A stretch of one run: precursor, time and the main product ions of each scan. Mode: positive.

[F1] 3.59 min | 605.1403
605.140		100
551.071		2
550.100		4
549.077		5
493.018		2
434.029		2
330.020		2
204.088		2
172.115		3

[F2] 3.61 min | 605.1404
605.140		100
549.077		7
434.031		4
172.112		7

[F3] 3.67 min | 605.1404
605.139		100
549.078		12
493.016		5
172.114		4

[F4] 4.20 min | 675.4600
675.465		100
673.438		3
672.940		8
672.430		6

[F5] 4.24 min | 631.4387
631.441		100
629.413		4
628.911		10
628.406		14
587.690		2

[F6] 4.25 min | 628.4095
628.408		100
283.272		16

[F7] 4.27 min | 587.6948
587.693		18
585.890		10
585.390		26
584.885		89
584.382		100
520.264		12
519.257		25

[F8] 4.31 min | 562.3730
562.372		100
560.423		7
559.401		9
496.295		16

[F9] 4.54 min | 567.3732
567.371		17
329.170		23
328.165		15
327.163		73
313.188		5
279.191		19
278.181		16
277.177		100
226.951		13

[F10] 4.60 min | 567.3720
567.371		12
563.373		2
329.168		9
328.164		14
327.161		65
313.186		4
279.191		15
278.181		14
277.177		100
226.949		4

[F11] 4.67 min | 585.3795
585.378		100
583.364		18
583.027		1
582.705		1
582.353		1
401.202		1
369.357		1
368.353		3
311.295		2
243.063		1
219.173		2

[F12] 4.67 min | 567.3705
567.365		12
564.372		3
363.267		2
329.169		5
328.161		9
327.161		47
313.180		5
279.191		7
278.178		15
277.177		100
226.953		3

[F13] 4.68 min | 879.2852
475.099		3
474.106		10
473.100		58
472.107		22
471.105		100
288.030		2
286.038		3
172.113		8

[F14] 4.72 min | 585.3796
585.376		71
583.363		100
368.355		2

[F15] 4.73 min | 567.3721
567.373		11
564.384		6
329.172		11
328.161		13
327.161		44
313.181		6
280.203		3
279.190		10
278.179		14
277.179		100
226.950		5

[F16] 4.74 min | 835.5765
835.573		100
362.919		2

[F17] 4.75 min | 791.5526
791.549		100
585.379		1

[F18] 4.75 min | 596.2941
596.292		100
498.280		2
497.281		4

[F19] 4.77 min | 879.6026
475.095		6
474.105		13
473.101		58
472.108		31
471.105		100
286.034		5
172.111		14

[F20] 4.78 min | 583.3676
583.364		100
581.354		1
415.176		1
401.198		1
368.353		1
343.157		1
329.177		1
311.302		1
277.180		1

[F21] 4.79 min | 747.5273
747.522		100
745.508		1
311.294		1

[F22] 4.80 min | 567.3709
567.369		13
564.378		4
563.370		5
329.167		6
328.165		10
327.158		44
313.185		7
279.188		8
278.178		18
277.177		100
226.950		9

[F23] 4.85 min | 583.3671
583.364		100
581.368		1
415.174		2
401.195		1
343.161		1
311.297		1
277.177		1

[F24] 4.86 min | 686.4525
686.450		100
685.437		5

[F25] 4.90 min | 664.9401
665.435		39
664.939		93
664.437		100
663.470		6

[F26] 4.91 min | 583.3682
583.366		100
415.178		1
401.196		3
368.351		1
343.155		1
277.176		1

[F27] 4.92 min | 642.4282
642.427		100
471.113		3

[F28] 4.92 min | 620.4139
620.412		100
617.450		2

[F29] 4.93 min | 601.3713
599.398		29
598.902		100
598.399		84
485.255		5
471.243		7
329.241		4

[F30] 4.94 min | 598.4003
598.401		100
471.243		3
329.240		1

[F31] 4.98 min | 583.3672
583.365		100
441.221		1
415.181		2
403.194		1
402.203		3
401.198		11
368.357		2
313.184		1

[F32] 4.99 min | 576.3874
576.887		73
576.384		100
575.390		2

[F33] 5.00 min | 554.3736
554.372		100
551.637		2
551.323		2
313.185		1

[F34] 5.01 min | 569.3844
569.382		2
567.372		12
532.354		6
329.162		4
328.165		7
327.160		20
314.188		2
313.185		6
278.182		13
277.177		100
226.951		4

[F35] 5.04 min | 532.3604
532.360		100
433.253		3
377.185		5
321.123		2

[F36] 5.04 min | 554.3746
554.372		100
551.637		10
513.301		5
512.299		45
511.293		100
313.183		5

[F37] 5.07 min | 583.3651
583.366		100
581.367		2
537.307		2
513.296		2
512.296		5
511.302		2
482.288		3
481.283		4
403.195		4
402.199		21
401.198		57
368.343		2
183.173		2

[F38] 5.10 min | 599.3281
599.329		100
457.225		7

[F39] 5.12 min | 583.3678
583.365		100
581.364		13
427.207		22
401.201		15
313.187		20
312.177		17

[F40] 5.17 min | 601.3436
601.341		100
599.334		10

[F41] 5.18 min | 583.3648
583.363		100
581.366		5
401.198		6

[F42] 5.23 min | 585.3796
585.379		100
583.359		16
401.196		3

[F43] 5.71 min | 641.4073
641.406		100
473.219		5

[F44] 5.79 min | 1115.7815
571.386		11
570.385		29
569.383		100

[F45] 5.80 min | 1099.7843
569.376		7
555.389		7
554.392		30
553.390		100
314.184		5
313.182		33

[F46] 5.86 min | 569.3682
226.953		100

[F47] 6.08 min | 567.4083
567.405		80
564.382		14
563.368		5
329.198		9
328.197		14
327.197		100
314.184		17
313.183		85
263.196		9

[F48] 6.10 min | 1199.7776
1199.769		100
1197.757		54
1196.756		6
1195.732		5

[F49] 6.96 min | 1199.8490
687.444		2
686.441		12
685.439		25
539.398		8
538.401		35
537.399		100

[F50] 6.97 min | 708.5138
665.462		5
664.456		32
663.455		65
609.396		5
608.393		29
607.392		69
553.334		7
552.327		21
551.330		71
497.282		5
496.272		34
495.264		100
440.204		16
439.203		46
383.142		22

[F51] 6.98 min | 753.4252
687.444		11
686.441		49
685.437		100

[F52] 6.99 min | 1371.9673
710.518		11
709.515		40
708.513		86
665.464		11
664.458		46
663.456		100
609.402		4
608.397		20
607.393		50
552.332		8
551.329		28
496.268		3
495.261		8

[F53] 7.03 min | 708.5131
665.457		8
664.457		30
663.455		60
609.391		6
608.392		36
607.392		65
553.337		6
552.327		18
551.329		70
497.273		7
496.265		29
495.264		100
441.213		4
440.206		14
439.205		39
384.139		5
383.140		13

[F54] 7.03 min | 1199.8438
686.446		14
685.436		33
539.397		12
538.401		27
537.393		100
226.954		5

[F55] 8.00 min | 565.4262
565.428		100
563.377		39
226.953		12
158.962		5

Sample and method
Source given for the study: Marine Actinomycetes
MS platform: micrOTOF-Q II
Preparation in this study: Small-scale cultures in ISP2 medium extracted with butanol; analysed by LC-MS on a micrOTOF-Q II.
Study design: Butanol extracts of small-scale cultures of marine actinomycete strains from a culture collection were profiled by LC-MS. Each run is a different strain, so the dataset is a survey of strain chemistry and not a designed comparison.
Strain: CNB583
Material: culture extract
Extract: butanol
Medium: ISP2
Data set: 1000Actinomycetes-Butanol
